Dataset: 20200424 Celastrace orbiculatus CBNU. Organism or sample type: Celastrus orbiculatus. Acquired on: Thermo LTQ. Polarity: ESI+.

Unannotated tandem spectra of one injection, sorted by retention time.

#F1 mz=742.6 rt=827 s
```
449.3 14
461.5 6
639.5 11
657.5 79
675.5 100
689.5 5
707.4 3
```

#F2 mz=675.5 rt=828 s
```
265.2 4
405.3 4
449.3 6
461.5 6
497.5 4
515.5 5
603.6 3
621.5 15
639.6 34
657.6 100
```

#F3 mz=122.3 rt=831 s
```
78.9 5
80.8 12
101.9 100
104.9 6
110.1 8
110.7 19
```

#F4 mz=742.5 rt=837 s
```
449.4 18
461.3 6
639.6 13
657.5 76
675.5 100
689.4 4
```

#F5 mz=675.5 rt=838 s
```
265.2 5
349.3 4
405.3 6
449.4 12
461.4 8
497.5 4
515.4 5
621.6 13
639.6 30
657.5 100
```

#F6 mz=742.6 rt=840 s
```
449.3 16
461.4 5
639.6 12
657.5 77
675.5 100
689.5 3
707.4 3
```

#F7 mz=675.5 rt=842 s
```
265.2 7
349.3 3
405.3 5
449.4 10
461.5 10
515.5 7
621.6 9
639.6 34
657.6 100
```

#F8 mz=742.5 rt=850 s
```
449.4 16
461.4 6
639.6 13
657.5 79
675.5 100
689.5 4
```

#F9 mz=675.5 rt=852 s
```
265.1 5
405.4 7
449.3 11
461.5 13
515.5 9
621.6 12
639.5 31
657.5 100
```

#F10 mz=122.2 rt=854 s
```
78.9 15
80.9 27
94.0 4
101.2 7
101.9 100
104.9 14
109.7 8
110.7 27
122.1 4
```

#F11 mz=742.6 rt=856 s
```
449.4 16
461.4 5
639.6 10
657.5 70
675.5 100
689.5 3
```

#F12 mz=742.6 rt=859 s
```
449.3 15
461.4 5
639.5 12
657.5 78
675.5 100
689.4 4
```

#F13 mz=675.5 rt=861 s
```
265.3 4
405.4 6
449.3 10
461.4 8
515.5 7
603.6 4
621.6 10
639.6 30
657.6 100
```

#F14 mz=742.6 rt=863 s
```
449.3 13
461.4 4
639.6 12
657.5 69
675.5 100
689.5 4
```

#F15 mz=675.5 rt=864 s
```
265.2 5
405.4 5
449.5 12
461.5 9
515.5 8
603.6 4
621.7 11
639.6 34
657.5 100
```

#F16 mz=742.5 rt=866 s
```
449.3 15
461.5 5
639.5 12
657.5 81
675.5 100
```

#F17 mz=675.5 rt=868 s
```
265.2 3
387.3 4
405.4 6
449.3 14
461.5 9
497.5 3
515.6 7
603.6 3
621.6 11
639.6 26
657.5 100
```

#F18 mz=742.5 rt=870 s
```
449.4 15
461.4 6
639.6 14
657.5 77
675.5 100
689.5 4
```

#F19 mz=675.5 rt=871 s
```
265.2 5
405.3 4
449.4 10
461.4 9
515.5 6
603.5 3
621.6 11
639.6 30
657.5 100
```

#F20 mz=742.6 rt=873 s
```
449.4 14
461.5 5
639.5 11
657.5 71
675.5 100
689.5 3
```

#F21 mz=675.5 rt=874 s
```
265.3 5
405.2 5
449.3 10
461.4 10
497.4 3
515.5 9
603.6 4
621.5 12
639.6 28
657.5 100
```

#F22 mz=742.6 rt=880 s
```
449.3 13
461.3 5
639.6 12
657.5 70
675.5 100
```

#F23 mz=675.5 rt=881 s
```
265.2 5
405.3 6
449.4 14
461.5 8
515.4 8
621.5 11
639.6 40
657.5 100
```

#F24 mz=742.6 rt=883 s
```
449.3 15
461.4 5
639.5 12
657.5 75
675.5 100
689.5 4
```

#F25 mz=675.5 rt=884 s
```
265.3 8
405.4 7
449.4 11
461.4 9
515.5 8
621.6 13
639.5 30
657.5 100
```

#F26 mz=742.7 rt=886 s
```
449.4 14
461.3 5
639.5 10
657.6 74
675.5 100
689.5 4
```

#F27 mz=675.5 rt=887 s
```
265.2 4
405.4 3
447.5 3
449.3 12
461.4 10
515.5 7
603.5 4
621.5 12
639.6 27
657.5 100
```

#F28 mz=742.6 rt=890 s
```
449.4 14
461.5 5
639.6 13
657.5 71
675.5 100
```

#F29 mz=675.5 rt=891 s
```
265.2 3
405.4 4
449.4 11
461.4 7
515.5 6
621.6 12
639.5 32
657.5 100
```

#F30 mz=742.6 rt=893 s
```
449.4 13
461.4 6
639.5 12
657.5 70
675.5 100
```

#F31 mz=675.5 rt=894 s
```
265.2 6
405.4 5
449.4 10
461.4 8
515.5 8
603.6 3
621.6 11
639.6 27
657.5 100
```

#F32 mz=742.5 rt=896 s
```
449.4 14
461.5 5
639.5 11
657.5 73
675.5 100
689.5 3
```

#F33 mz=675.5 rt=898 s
```
265.1 7
387.3 3
405.3 5
449.4 11
461.5 8
515.4 8
603.6 5
621.6 11
639.6 24
657.5 100
```

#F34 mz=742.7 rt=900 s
```
449.4 12
461.5 5
639.6 11
657.5 69
675.5 100
689.6 3
```

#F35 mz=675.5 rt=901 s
```
265.1 7
405.4 4
449.3 9
461.4 8
497.5 3
515.4 10
603.6 4
621.6 12
639.6 31
657.5 100
```

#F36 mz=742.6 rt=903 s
```
449.3 14
461.3 6
639.6 13
657.5 75
675.5 100
689.5 5
```

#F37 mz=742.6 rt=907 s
```
449.4 13
461.3 5
639.5 10
657.5 70
675.5 100
689.6 4
707.3 3
```

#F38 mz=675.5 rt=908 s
```
265.2 4
405.4 4
449.4 12
461.4 9
515.5 4
603.6 5
621.6 10
639.5 30
657.5 100
```

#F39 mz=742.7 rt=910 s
```
449.3 15
461.4 4
639.5 13
657.5 71
675.5 100
689.6 4
```

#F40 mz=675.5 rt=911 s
```
265.3 4
331.3 3
449.4 12
461.4 10
515.4 7
621.6 10
639.6 30
657.5 100
```

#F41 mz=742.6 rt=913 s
```
449.3 14
461.4 5
639.5 9
657.5 72
675.5 100
689.6 3
707.4 4
```

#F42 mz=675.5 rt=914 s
```
265.2 7
405.4 5
449.4 10
461.5 8
515.4 8
621.6 13
639.5 23
657.6 100
```

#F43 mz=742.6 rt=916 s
```
449.4 13
461.5 5
639.5 11
657.5 72
675.5 100
689.5 3
```

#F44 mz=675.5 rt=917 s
```
265.1 5
331.3 3
405.4 5
449.4 13
461.5 8
515.5 7
621.6 16
639.6 33
657.5 100
```

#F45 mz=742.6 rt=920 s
```
449.3 14
461.4 5
639.6 11
657.5 72
675.5 100
689.4 4
```

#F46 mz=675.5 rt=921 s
```
265.2 3
405.3 5
449.4 13
461.4 6
515.5 6
603.6 4
621.6 13
639.5 31
657.5 100
```

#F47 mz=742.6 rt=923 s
```
449.3 14
461.4 5
639.5 12
657.5 68
675.5 100
689.5 4
707.4 3
```

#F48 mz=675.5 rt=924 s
```
265.3 4
405.3 4
449.4 10
461.5 9
515.4 9
621.6 13
639.6 27
657.6 100
```

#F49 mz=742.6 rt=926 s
```
449.4 14
461.4 5
639.6 10
657.5 69
675.5 100
689.5 3
```

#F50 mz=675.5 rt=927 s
```
265.2 4
331.4 3
405.4 5
449.3 11
461.4 9
515.5 8
603.6 5
621.6 12
639.6 35
657.5 100
```

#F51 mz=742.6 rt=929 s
```
449.4 14
461.4 5
621.7 3
639.5 11
657.5 76
675.5 100
689.6 3
```
